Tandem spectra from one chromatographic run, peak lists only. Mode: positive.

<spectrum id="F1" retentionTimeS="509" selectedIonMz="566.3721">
<productMz>566.373 564.353 227.196 133.086 167.105 279.194 423.372 391.196 315.177 135.080</productMz>
<i>100 13 8 8 8 7 7 7 6 5</i>
</spectrum>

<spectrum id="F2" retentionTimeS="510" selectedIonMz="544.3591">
<productMz>544.359 542.370 541.417 515.361 542.435 302.106 227.196 286.124 371.254 151.104</productMz>
<i>100 7 7 4 4 4 4 4 4 4</i>
</spectrum>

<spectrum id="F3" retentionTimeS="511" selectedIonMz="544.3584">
<productMz>544.359 541.392 183.024 542.437 541.343 186.121 541.229 177.110 309.276 327.018</productMz>
<i>100 11 7 7 6 6 6 5 5 5</i>
</spectrum>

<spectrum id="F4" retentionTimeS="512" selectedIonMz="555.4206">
<productMz>555.425 119.086 125.095 553.420 296.196 277.217 279.195 265.115 142.137 157.095</productMz>
<i>100 15 15 13 12 10 9 8 8 8</i>
</spectrum>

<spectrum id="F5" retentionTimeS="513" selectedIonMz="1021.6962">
<productMz>1021.699 227.195 1019.656 1018.700 1017.661 1017.739 1012.622 1020.141 228.206 1019.736</productMz>
<i>100 5 4 4 3 3 2 2 2 2</i>
</spectrum>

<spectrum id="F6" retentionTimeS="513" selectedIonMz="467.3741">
<productMz>467.371 195.129 213.029 327.257 231.120 190.124 199.178 381.352 147.118 190.086</productMz>
<i>100 11 10 10 10 7 7 7 7 7</i>
</spectrum>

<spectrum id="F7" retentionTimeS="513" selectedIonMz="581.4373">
<productMz>581.437 578.383 578.421 159.114 367.368 160.123 577.403 93.073 542.472 579.382</productMz>
<i>100 16 12 11 10 9 8 8 8 8</i>
</spectrum>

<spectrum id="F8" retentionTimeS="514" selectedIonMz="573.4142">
<productMz>573.414 317.172 319.186 571.401 571.047 318.175 570.689 571.721 131.083 571.856</productMz>
<i>100 43 21 11 8 5 3 3 3 2</i>
</spectrum>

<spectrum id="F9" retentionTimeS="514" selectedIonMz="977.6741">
<productMz>977.674 227.197 974.646 973.708 976.127 973.642 973.603 975.615 975.666 896.578</productMz>
<i>100 3 3 3 2 2 2 2 2 2</i>
</spectrum>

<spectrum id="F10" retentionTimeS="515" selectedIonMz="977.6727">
<productMz>977.674 975.665 974.617 973.585 227.203 973.747 777.515 974.728 277.210 973.679</productMz>
<i>100 5 4 4 4 3 3 3 3 3</i>
</spectrum>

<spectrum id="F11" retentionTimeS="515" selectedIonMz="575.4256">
<productMz>573.414 319.190 575.426 317.173 320.193 318.172 572.032 573.503 161.117 572.468</productMz>
<i>100 87 83 67 24 17 13 13 9 9</i>
</spectrum>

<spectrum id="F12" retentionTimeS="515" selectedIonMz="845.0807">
<productMz>845.085 842.543 842.588 841.575 841.533 123.115 311.291 121.105 843.050 323.250</productMz>
<i>100 29 28 20 18 15 15 13 12 11</i>
</spectrum>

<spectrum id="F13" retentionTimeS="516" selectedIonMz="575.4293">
<productMz>575.425 319.186 573.416 320.191 317.178 572.399 318.179 166.132 88.043 263.157</productMz>
<i>100 53 36 16 13 12 6 5 5 5</i>
</spectrum>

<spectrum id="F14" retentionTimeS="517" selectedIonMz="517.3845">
<productMz>517.386 233.114 235.136 514.248 515.263 515.440 234.122 515.332 423.374 79.055</productMz>
<i>100 32 14 11 9 9 9 8 6 6</i>
</spectrum>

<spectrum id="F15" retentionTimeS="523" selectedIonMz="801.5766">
<productMz>801.565 797.576 237.154 227.201 799.534 293.226 519.332 627.455 799.635 309.286</productMz>
<i>100 7 6 6 6 6 5 5 5 5</i>
</spectrum>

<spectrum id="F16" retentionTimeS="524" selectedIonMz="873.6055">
<productMz>873.598 870.076 871.589 869.608 179.103 870.611 871.524 309.289 283.260 870.885</productMz>
<i>100 36 23 19 16 15 15 14 13 13</i>
</spectrum>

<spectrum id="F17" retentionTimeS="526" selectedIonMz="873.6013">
<productMz>873.606 869.602 871.601 870.616 870.072 321.254 869.674 869.510 419.920 207.128</productMz>
<i>100 26 25 22 21 11 10 9 8 8</i>
</spectrum>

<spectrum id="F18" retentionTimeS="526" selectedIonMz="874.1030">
<productMz>874.103 872.589 871.620 870.080 870.612 870.662 215.124 869.583 872.067 786.536</productMz>
<i>100 20 15 14 9 7 7 7 6 6</i>
</spectrum>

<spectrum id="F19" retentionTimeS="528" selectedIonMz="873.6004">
<productMz>873.599 871.615 869.574 870.082 870.569 870.015 870.611 331.230 870.161 871.065</productMz>
<i>100 17 16 10 7 6 6 5 4 4</i>
</spectrum>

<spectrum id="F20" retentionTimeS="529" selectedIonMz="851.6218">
<productMz>848.055 117.091 175.132 291.216 233.171 849.575 847.583 108.087 848.563 204.151</productMz>
<i>100 97 83 52 48 38 38 35 33 25</i>
</spectrum>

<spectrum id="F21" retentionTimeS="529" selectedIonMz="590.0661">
<productMz>587.550 588.553 590.064 588.414 587.050 587.442 445.277 310.302 587.401 127.079</productMz>
<i>100 67 56 20 18 18 17 15 14 13</i>
</spectrum>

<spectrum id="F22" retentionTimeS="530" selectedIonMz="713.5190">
<productMz>713.517 710.475 711.457 553.407 711.497 710.987 635.059 711.976 561.405 283.255</productMz>
<i>100 4 4 3 3 3 2 2 2 2</i>
</spectrum>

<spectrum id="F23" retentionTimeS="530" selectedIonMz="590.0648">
<productMz>587.548 590.066 587.434 588.547 412.371 587.056 310.311 275.109 186.117 281.289</productMz>
<i>100 74 27 25 18 16 16 12 11 10</i>
</spectrum>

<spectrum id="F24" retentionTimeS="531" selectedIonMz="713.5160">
<productMz>713.517 711.460 710.493 309.277 307.271 228.212 283.261 513.345 707.540 277.177</productMz>
<i>100 8 7 7 6 6 6 5 5 4</i>
</spectrum>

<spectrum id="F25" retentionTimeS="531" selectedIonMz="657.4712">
<productMz>401.229 657.467 655.465 219.136 399.214 402.238 655.530 175.087 245.198 655.308</productMz>
<i>100 67 33 17 13 12 12 11 11 11</i>
</spectrum>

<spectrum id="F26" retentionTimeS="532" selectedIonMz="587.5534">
<productMz>587.548 558.019 531.249 585.375 281.295 586.047 309.329 584.526 310.313 585.471</productMz>
<i>100 27 20 14 13 12 11 11 9 9</i>
</spectrum>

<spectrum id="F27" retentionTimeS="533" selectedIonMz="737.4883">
<productMz>737.487 309.271 735.526 735.034 310.281 211.093 311.285 734.509 283.268 110.105</productMz>
<i>100 38 23 18 13 11 11 10 10 10</i>
</spectrum>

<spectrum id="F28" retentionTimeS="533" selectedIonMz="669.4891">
<productMz>669.491 667.464 666.441 184.077 393.205 554.304 310.281 569.365 575.421 151.104</productMz>
<i>100 22 12 11 10 9 8 7 7 7</i>
</spectrum>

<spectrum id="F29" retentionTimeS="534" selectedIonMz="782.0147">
<productMz>782.013 780.508 779.577 309.279 307.265 254.189 175.130 310.281 779.012 779.535</productMz>
<i>100 49 32 31 16 14 13 13 13 12</i>
</spectrum>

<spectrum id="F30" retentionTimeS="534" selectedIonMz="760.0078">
<productMz>760.015 307.264 757.527 758.506 756.537 757.440 117.091 447.346 309.283 757.000</productMz>
<i>100 22 22 19 14 14 13 11 11 11</i>
</spectrum>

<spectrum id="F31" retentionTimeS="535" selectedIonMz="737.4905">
<productMz>737.489 309.279 735.473 733.987 733.512 310.276 443.297 241.836 679.095 307.261</productMz>
<i>100 23 16 16 13 12 12 11 11 10</i>
</spectrum>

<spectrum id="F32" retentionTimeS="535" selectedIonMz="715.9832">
<productMz>715.974 713.515 713.471 307.261 714.475 713.557 713.419 508.274 123.115 324.283</productMz>
<i>100 60 52 37 26 23 21 19 18 16</i>
</spectrum>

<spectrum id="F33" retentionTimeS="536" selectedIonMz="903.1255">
<productMz>903.119 901.617 899.642 184.075 522.742 227.091 496.351 674.528 900.522 457.291</productMz>
<i>100 24 23 16 16 14 13 13 13 12</i>
</spectrum>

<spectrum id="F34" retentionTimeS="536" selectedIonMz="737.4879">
<productMz>737.490 735.516 309.281 734.504 733.506 367.354 735.364 310.281 389.248 283.261</productMz>
<i>100 23 20 18 15 14 13 11 10 9</i>
</spectrum>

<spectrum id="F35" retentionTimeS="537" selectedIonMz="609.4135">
<productMz>609.416 607.452 607.394 91.060 179.063 607.318 267.181 389.740 402.420 598.013</productMz>
<i>100 12 10 8 8 7 6 6 6 5</i>
</spectrum>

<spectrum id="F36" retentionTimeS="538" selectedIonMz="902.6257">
<productMz>902.620 900.602 899.652 815.027 311.302 899.594 900.660 156.097 848.995 198.029</productMz>
<i>100 11 9 7 6 6 6 5 5 5</i>
</spectrum>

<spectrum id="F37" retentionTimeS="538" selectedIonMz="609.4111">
<productMz>609.407 607.395 570.635 191.136 274.267 367.274 607.460 117.094 124.085 286.855</productMz>
<i>100 23 6 5 5 5 5 5 5 5</i>
</spectrum>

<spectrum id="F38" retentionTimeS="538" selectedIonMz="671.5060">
<productMz>671.512 309.269 331.181 669.454 668.420 625.978 669.496 307.262 177.108 283.256</productMz>
<i>100 20 18 17 13 12 11 10 9 9</i>
</spectrum>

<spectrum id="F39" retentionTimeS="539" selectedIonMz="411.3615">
<productMz>411.365 81.071 409.258 409.369 249.149 310.154 205.079 397.408 409.217 284.787</productMz>
<i>100 17 12 10 10 9 9 9 8 8</i>
</spectrum>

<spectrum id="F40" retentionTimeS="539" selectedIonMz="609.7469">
<productMz>609.741 607.408 201.166 264.175 353.210 424.230 305.801 175.132 115.074 369.259</productMz>
<i>100 36 16 16 14 14 13 12 12 12</i>
</spectrum>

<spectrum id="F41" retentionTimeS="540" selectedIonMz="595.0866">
<productMz>411.363 412.368 195.799 185.113 279.197 215.149 166.123 139.071 389.244 293.212</productMz>
<i>100 17 12 11 11 10 9 8 8 8</i>
</spectrum>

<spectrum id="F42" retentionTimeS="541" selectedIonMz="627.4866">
<productMz>624.033 625.032 190.903 625.331 623.028 541.017 560.034 421.385 542.031 477.995</productMz>
<i>100 27 26 16 16 15 13 12 12 12</i>
</spectrum>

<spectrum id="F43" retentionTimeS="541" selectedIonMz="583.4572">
<productMz>583.455 558.019 108.088 581.410 175.134 117.084 233.175 347.967 451.171 581.919</productMz>
<i>100 22 17 14 12 11 11 11 9 9</i>
</spectrum>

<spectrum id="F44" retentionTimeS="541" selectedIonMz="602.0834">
<productMz>411.362 317.175 412.365 117.092 599.404 318.172 115.073 582.411 186.120 371.247</productMz>
<i>100 45 27 14 12 11 10 9 9 8</i>
</spectrum>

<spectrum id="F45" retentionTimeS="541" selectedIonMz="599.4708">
<productMz>411.362 317.170 412.368 319.193 437.826 599.478 236.862 458.306 117.089 135.083</productMz>
<i>100 51 15 13 9 8 7 7 6 6</i>
</spectrum>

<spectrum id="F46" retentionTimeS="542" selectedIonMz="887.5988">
<productMz>887.599 885.646 185.114 117.094 864.612 215.140 830.222 800.517 81.078 387.236</productMz>
<i>100 27 22 18 16 14 11 11 11 11</i>
</spectrum>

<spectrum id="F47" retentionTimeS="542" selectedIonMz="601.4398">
<productMz>317.172 411.366 601.447 319.193 599.384 412.351 599.723 247.831 409.266 599.065</productMz>
<i>100 76 46 32 23 19 14 13 12 11</i>
</spectrum>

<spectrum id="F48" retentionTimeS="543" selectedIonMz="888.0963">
<productMz>888.099 886.584 215.138 864.581 233.177 884.555 87.044 796.552 273.176 885.133</productMz>
<i>100 22 20 17 16 15 14 14 13 12</i>
</spectrum>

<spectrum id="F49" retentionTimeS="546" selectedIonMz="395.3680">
<productMz>395.369 159.113 393.215 145.099 187.149 393.294 81.072 147.111 173.131 275.277</productMz>
<i>100 15 15 13 10 10 8 8 8 7</i>
</spectrum>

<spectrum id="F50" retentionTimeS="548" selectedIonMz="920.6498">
<productMz>916.619 917.113 918.627 917.625 244.168 311.213 918.120 273.919 117.091 302.198</productMz>
<i>100 93 72 63 60 57 55 51 49 47</i>
</spectrum>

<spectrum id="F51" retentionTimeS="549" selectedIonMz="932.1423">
<productMz>932.143 930.641 929.641 928.643 255.124 922.241 96.089 930.124 653.402 200.101</productMz>
<i>100 56 13 10 8 8 8 8 7 7</i>
</spectrum>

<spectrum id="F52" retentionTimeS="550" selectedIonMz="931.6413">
<productMz>931.648 849.064 929.154 929.580 852.093 397.369 929.059 929.705 360.251 294.254</productMz>
<i>100 9 8 8 7 6 6 6 6 6</i>
</spectrum>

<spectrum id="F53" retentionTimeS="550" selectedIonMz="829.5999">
<productMz>829.602 826.549 283.265 825.550 827.489 825.656 309.296 826.629 311.288 827.594</productMz>
<i>100 20 16 10 10 10 9 9 9 7</i>
</spectrum>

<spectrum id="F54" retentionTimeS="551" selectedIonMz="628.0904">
<productMz>628.081 625.042 625.313 626.315 157.105 108.088 389.199 624.032 203.100 125.097</productMz>
<i>100 64 47 37 28 24 23 22 21 20</i>
</spectrum>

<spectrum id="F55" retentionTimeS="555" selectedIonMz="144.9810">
<productMz>121.965 131.961 144.981 84.042 132.961</productMz>
<i>100 44 36 3 2</i>
</spectrum>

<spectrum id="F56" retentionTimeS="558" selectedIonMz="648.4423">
<productMz>648.447 646.512 201.035 459.202 207.946 391.205 81.032 545.341 190.897 363.177</productMz>
<i>100 11 11 11 10 10 10 10 9 9</i>
</spectrum>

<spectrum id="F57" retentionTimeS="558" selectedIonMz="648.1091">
<productMz>648.108 117.090 612.095 233.174 545.369 361.236 195.106 108.087 305.884 156.088</productMz>
<i>100 15 10 10 10 10 10 9 9 9</i>
</spectrum>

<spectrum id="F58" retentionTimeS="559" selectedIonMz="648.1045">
<productMz>648.104 233.179 644.424 380.748 214.138 361.188 117.090 179.183 195.104 629.457</productMz>
<i>100 13 12 12 11 11 11 11 11 10</i>
</spectrum>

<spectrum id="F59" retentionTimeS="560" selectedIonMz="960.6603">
<productMz>960.661 959.137 958.648 957.659 389.762 87.043 523.338 874.341 334.211 454.730</productMz>
<i>100 15 11 10 10 9 9 9 9 9</i>
</spectrum>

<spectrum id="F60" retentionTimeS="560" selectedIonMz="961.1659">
<productMz>961.163 959.645 321.241 925.021 959.121 958.681 958.195 906.041 116.082 645.409</productMz>
<i>100 23 13 12 12 11 10 9 8 8</i>
</spectrum>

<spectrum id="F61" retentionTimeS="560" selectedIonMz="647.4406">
<productMz>647.434 117.091 644.483 385.184 307.269 331.235 174.068 379.244 289.136 645.297</productMz>
<i>100 31 29 26 24 24 22 22 21 21</i>
</spectrum>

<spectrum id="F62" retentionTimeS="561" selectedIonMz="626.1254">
<productMz>623.031 624.037 622.030 540.999 247.930 227.924 559.018 246.918 175.131 415.977</productMz>
<i>100 18 15 5 3 3 3 3 2 2</i>
</spectrum>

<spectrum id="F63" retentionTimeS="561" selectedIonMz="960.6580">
<productMz>960.671 958.665 957.695 865.806 419.185 387.255 352.807 287.191 476.423 591.901</productMz>
<i>100 14 10 9 9 8 8 8 7 7</i>
</spectrum>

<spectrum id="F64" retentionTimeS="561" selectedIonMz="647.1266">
<productMz>324.788 409.252 624.670 214.132 595.660 623.739 363.070 602.415 300.820 403.310</productMz>
<i>100 100 100 95 90 90 77 77 69 69</i>
</spectrum>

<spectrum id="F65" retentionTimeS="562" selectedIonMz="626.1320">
<productMz>623.032 624.033 622.028 541.010 559.024 245.935 267.941 274.931 246.921 331.959</productMz>
<i>100 17 11 7 3 3 3 2 2 2</i>
</spectrum>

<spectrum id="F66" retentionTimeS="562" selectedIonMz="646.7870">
<productMz>117.097 643.905 233.166 585.815 223.090 543.930 566.090 247.835 87.073 332.238</productMz>
<i>100 97 92 92 89 89 89 81 78 72</i>
</spectrum>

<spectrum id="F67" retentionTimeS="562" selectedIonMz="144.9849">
<productMz>121.965 131.961 121.987 133.966 113.014 114.949 128.071 103.955 90.934</productMz>
<i>100 56 3 3 3 2 2 2 2</i>
</spectrum>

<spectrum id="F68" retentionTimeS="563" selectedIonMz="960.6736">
<productMz>960.661 166.128 156.949 213.100 958.707 792.629 723.485 215.127 455.059 958.627</productMz>
<i>100 10 10 9 9 9 8 8 8 8</i>
</spectrum>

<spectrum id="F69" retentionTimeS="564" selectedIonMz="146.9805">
<productMz>123.964 133.960 146.980 124.966 134.964</productMz>
<i>100 45 27 6 4</i>
</spectrum>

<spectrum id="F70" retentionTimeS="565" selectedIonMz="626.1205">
<productMz>623.032 624.030 622.027 541.013 393.968 267.940 477.992 245.935 289.942 559.025</productMz>
<i>100 20 12 4 4 4 4 3 3 3</i>
</spectrum>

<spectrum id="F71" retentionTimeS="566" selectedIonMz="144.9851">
<productMz>121.966 131.961 144.982 117.961 131.929 138.956</productMz>
<i>100 58 38 3 3 2</i>
</spectrum>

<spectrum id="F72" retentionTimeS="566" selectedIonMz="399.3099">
<productMz>399.306 397.296 368.996 397.268 209.157 352.691 368.004 203.054 128.962 191.898</productMz>
<i>100 11 8 7 7 5 5 4 3 3</i>
</spectrum>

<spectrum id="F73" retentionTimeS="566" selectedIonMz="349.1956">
<productMz>347.176 289.081 148.972 151.095 293.138 249.114 181.996 249.144 193.001 233.122</productMz>
<i>100 31 29 28 27 24 20 20 18 18</i>
</spectrum>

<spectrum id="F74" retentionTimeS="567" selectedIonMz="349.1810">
<productMz>349.186 347.180 153.084 347.147 182.068 228.022 275.167 145.101 249.111 198.120</productMz>
<i>100 15 9 8 7 6 6 6 5 5</i>
</spectrum>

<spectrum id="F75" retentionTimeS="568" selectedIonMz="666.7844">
<productMz>666.787 664.469 115.074 663.497 663.455 439.209 271.155 117.090 591.331 399.049</productMz>
<i>100 52 48 30 29 28 25 24 24 23</i>
</spectrum>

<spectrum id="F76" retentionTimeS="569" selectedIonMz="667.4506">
<productMz>667.456 665.435 665.475 215.152 551.327 117.093 389.223 664.773 552.336 108.085</productMz>
<i>100 32 22 21 20 16 16 15 14 13</i>
</spectrum>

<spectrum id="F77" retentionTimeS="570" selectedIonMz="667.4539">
<productMz>667.453 665.453 286.863 566.081 421.187 665.315 664.448 157.103 190.903 305.869</productMz>
<i>100 23 10 9 8 8 7 7 7 7</i>
</spectrum>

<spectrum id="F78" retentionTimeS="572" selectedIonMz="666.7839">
<productMz>666.780 495.270 496.274 108.086 81.031 166.127 234.177 239.084 233.114 167.118</productMz>
<i>100 26 18 18 16 16 16 15 14 13</i>
</spectrum>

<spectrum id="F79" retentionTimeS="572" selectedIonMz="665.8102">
<productMz>495.268 662.491 663.431 365.989 607.391 663.320 271.161 391.200 125.095 439.201</productMz>
<i>100 80 78 72 72 58 56 56 55 55</i>
</spectrum>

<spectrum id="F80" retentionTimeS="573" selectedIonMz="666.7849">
<productMz>666.782 108.085 647.623 627.160 157.103 663.460 156.095 422.285 314.193 593.081</productMz>
<i>100 13 13 13 13 12 11 11 10 10</i>
</spectrum>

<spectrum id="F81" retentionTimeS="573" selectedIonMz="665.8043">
<productMz>117.090 663.445 495.258 286.854 662.437 267.178 663.533 332.733 79.065 99.092</productMz>
<i>100 88 72 51 50 46 45 44 38 38</i>
</spectrum>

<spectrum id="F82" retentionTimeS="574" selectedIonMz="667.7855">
<productMz>667.788 665.457 273.190 664.437 209.074 665.357 215.154 305.873 244.163 203.107</productMz>
<i>100 13 6 6 6 6 5 5 5 5</i>
</spectrum>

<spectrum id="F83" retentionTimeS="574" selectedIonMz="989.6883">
<productMz>989.688 880.198 151.027 173.051 904.620 307.273 328.117 399.935 233.155 929.295</productMz>
<i>100 15 10 10 9 9 9 8 8 8</i>
</spectrum>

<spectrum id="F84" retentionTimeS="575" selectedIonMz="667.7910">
<productMz>667.790 117.087 233.170 215.143 665.441 287.144 664.485 385.233 175.130 455.313</productMz>
<i>100 6 5 4 4 3 3 3 3 3</i>
</spectrum>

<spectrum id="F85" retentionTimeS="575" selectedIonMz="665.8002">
<productMz>663.461 658.568 228.816 394.073 299.217 179.082 187.145 363.907 384.223 203.094</productMz>
<i>100 82 73 71 69 67 67 67 67 65</i>
</spectrum>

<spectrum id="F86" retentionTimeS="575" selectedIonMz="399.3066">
<productMz>399.306 318.991 181.132 357.990 372.168 104.076 115.069 344.811 397.288 238.141</productMz>
<i>100 7 7 6 5 5 5 4 4 4</i>
</spectrum>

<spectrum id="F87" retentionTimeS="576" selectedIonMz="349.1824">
<productMz>349.184 165.076 347.182 272.967 89.062 191.106 235.133 271.934 333.198 261.120</productMz>
<i>100 5 5 4 3 3 3 3 3 2</i>
</spectrum>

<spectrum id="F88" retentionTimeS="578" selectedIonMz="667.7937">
<productMz>667.789 117.094 186.122 665.430 665.292 206.148 273.175 641.443 87.045 235.062</productMz>
<i>100 6 5 5 5 5 5 5 4 4</i>
</spectrum>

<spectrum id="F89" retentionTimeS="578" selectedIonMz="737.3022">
<productMz>569.381 570.383 399.188 734.850 734.526 270.821 459.290 566.278 668.791 735.588</productMz>
<i>100 26 11 11 10 10 10 10 10 10</i>
</spectrum>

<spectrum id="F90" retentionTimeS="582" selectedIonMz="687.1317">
<productMz>687.137 685.471 685.519 685.427 403.253 358.825 447.296 115.077 659.474 447.274</productMz>
<i>100 24 20 15 13 12 11 11 10 10</i>
</spectrum>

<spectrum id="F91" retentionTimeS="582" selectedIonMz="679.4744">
<productMz>676.784 677.114 677.455 676.445 81.031 267.852 677.795 197.072 676.632 160.121</productMz>
<i>100 69 42 21 15 14 14 13 13 12</i>
</spectrum>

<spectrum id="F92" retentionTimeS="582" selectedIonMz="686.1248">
<productMz>686.131 684.462 683.487 684.366 409.225 297.192 327.167 683.953 147.102 496.330</productMz>
<i>100 28 17 15 14 13 13 13 12 12</i>
</spectrum>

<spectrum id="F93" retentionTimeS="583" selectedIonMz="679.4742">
<productMz>676.785 677.119 677.451 81.033 677.790 157.104 309.268 228.147 101.099 247.835</productMz>
<i>100 80 78 26 24 19 16 16 16 14</i>
</spectrum>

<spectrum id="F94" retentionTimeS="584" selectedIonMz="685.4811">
<productMz>403.245 177.124 642.418 648.979 378.655 474.311 683.502 682.702 641.433 356.118</productMz>
<i>100 87 85 81 79 79 74 70 68 66</i>
</spectrum>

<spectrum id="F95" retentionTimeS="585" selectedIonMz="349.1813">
<productMz>349.182 347.159 251.185 151.096 305.173 110.070 191.101 347.017 261.844 347.127</productMz>
<i>100 8 6 5 4 4 3 3 3 3</i>
</spectrum>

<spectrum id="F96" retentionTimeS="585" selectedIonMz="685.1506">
<productMz>683.570 682.423 267.167 354.233 497.944 203.159 269.099 406.881 681.773 505.334</productMz>
<i>100 96 81 68 64 57 57 57 57 55</i>
</spectrum>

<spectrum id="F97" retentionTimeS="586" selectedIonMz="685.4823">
<productMz>681.786 680.362 400.260 309.198 100.987 190.898 681.966 402.190 343.247 517.280</productMz>
<i>100 61 57 55 51 49 49 45 43 43</i>
</spectrum>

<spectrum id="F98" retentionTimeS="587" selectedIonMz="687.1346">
<productMz>687.138 685.467 186.124 685.366 117.091 157.099 286.860 273.190 369.194 248.165</productMz>
<i>100 10 9 5 5 5 5 4 4 4</i>
</spectrum>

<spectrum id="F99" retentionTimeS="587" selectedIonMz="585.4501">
<productMz>585.448 558.022 80.948 331.955 583.307 179.109 583.405 215.070 529.381 225.940</productMz>
<i>100 11 8 8 8 7 7 6 6 6</i>
</spectrum>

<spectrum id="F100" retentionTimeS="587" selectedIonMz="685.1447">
<productMz>666.156 583.394 629.383 671.033 186.123 681.921 342.221 478.343 681.766 175.126</productMz>
<i>100 92 86 78 74 72 66 66 66 60</i>
</spectrum>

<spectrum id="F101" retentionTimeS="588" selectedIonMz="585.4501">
<productMz>585.450 558.020 245.942 223.101 173.079 583.379 583.495 221.104 238.109 529.404</productMz>
<i>100 3 2 2 2 2 2 2 2 2</i>
</spectrum>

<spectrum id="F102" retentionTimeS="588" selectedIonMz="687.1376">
<productMz>687.135 215.136 679.467 505.328 244.163 685.489 99.080 685.427 389.251 228.813</productMz>
<i>100 9 8 8 8 8 6 5 5 5</i>
</spectrum>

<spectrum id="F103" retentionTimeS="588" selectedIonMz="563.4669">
<productMz>209.118 237.113 563.466 210.120 507.410 293.171 508.404 560.520 294.176 238.117</productMz>
<i>100 60 31 20 19 15 13 13 12 12</i>
</spectrum>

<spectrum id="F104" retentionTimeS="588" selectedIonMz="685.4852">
<productMz>267.180 438.245 249.147 564.368 640.396 467.809 429.158 496.357 190.901 139.083</productMz>
<i>100 78 72 72 70 68 66 62 58 56</i>
</spectrum>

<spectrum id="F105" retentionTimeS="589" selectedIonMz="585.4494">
<productMz>585.449 583.380 583.064 190.905 530.379 583.277 248.863 126.060 418.240 583.238</productMz>
<i>100 3 3 3 2 2 2 2 2 2</i>
</spectrum>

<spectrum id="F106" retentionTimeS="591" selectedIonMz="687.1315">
<productMz>687.138 685.453 661.632 621.408 339.712 389.256 538.706 438.280 685.351 244.158</productMz>
<i>100 10 7 7 6 6 6 6 6 6</i>
</spectrum>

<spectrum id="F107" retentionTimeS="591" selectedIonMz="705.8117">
<productMz>705.818 703.501 203.050 703.982 207.104 229.141 305.173 243.161 686.435 702.167</productMz>
<i>100 22 19 14 12 12 12 12 12 11</i>
</spectrum>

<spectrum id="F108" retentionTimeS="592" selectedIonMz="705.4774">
<productMz>705.474 203.052 660.939 101.072 115.074 184.905 387.256 703.366 313.165 247.838</productMz>
<i>100 31 22 19 19 19 18 18 17 17</i>
</spectrum>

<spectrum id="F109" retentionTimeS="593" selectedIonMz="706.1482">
<productMz>706.150 156.103 175.141 704.159 704.483 173.084 262.150 489.093 656.261 168.953</productMz>
<i>100 15 15 14 12 11 10 10 10 9</i>
</spectrum>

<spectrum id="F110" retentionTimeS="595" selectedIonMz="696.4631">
<productMz>696.467 694.492 693.467 285.847 266.834 358.796 408.250 693.369 336.731 642.084</productMz>
<i>100 16 15 12 12 11 11 10 10 10</i>
</spectrum>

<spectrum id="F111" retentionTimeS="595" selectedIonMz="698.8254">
<productMz>696.469 696.130 696.808 233.173 697.143 200.117 215.146 385.162 185.136 229.149</productMz>
<i>100 45 34 15 14 9 9 9 9 9</i>
</spectrum>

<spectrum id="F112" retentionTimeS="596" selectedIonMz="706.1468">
<productMz>706.145 186.124 704.550 537.279 703.480 495.315 267.176 337.117 160.061 302.704</productMz>
<i>100 12 10 9 8 7 7 7 7 7</i>
</spectrum>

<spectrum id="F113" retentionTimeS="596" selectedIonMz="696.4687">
<productMz>696.468 265.191 81.031 244.169 247.828 179.068 227.809 399.148 178.132 200.120</productMz>
<i>100 12 11 11 11 11 11 11 10 10</i>
</spectrum>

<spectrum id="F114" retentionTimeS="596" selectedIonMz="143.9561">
<productMz>121.965 131.961 141.986 85.059 114.952 123.963 116.970 132.958</productMz>
<i>100 46 6 5 5 4 4 3</i>
</spectrum>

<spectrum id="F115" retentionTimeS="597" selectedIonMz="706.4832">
<productMz>706.482 203.053 704.499 703.483 115.076 662.011 638.616 287.098 174.086 247.155</productMz>
<i>100 10 10 9 7 7 7 6 6 6</i>
</spectrum>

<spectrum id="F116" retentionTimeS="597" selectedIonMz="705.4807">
<productMz>705.481 703.498 304.154 701.538 255.121 296.108 301.703 525.355 265.064 385.185</productMz>
<i>100 64 36 29 27 26 25 24 22 22</i>
</spectrum>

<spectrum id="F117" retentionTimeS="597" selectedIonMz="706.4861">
<productMz>706.484 186.123 704.817 117.091 389.249 495.347 305.866 274.102 553.361 267.167</productMz>
<i>100 9 8 5 5 5 5 5 5 4</i>
</spectrum>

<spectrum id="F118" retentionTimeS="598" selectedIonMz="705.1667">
<productMz>703.482 701.884 703.542 477.373 702.408 583.393 264.178 642.644 699.992 702.185</productMz>
<i>100 53 48 43 37 35 34 34 34 34</i>
</spectrum>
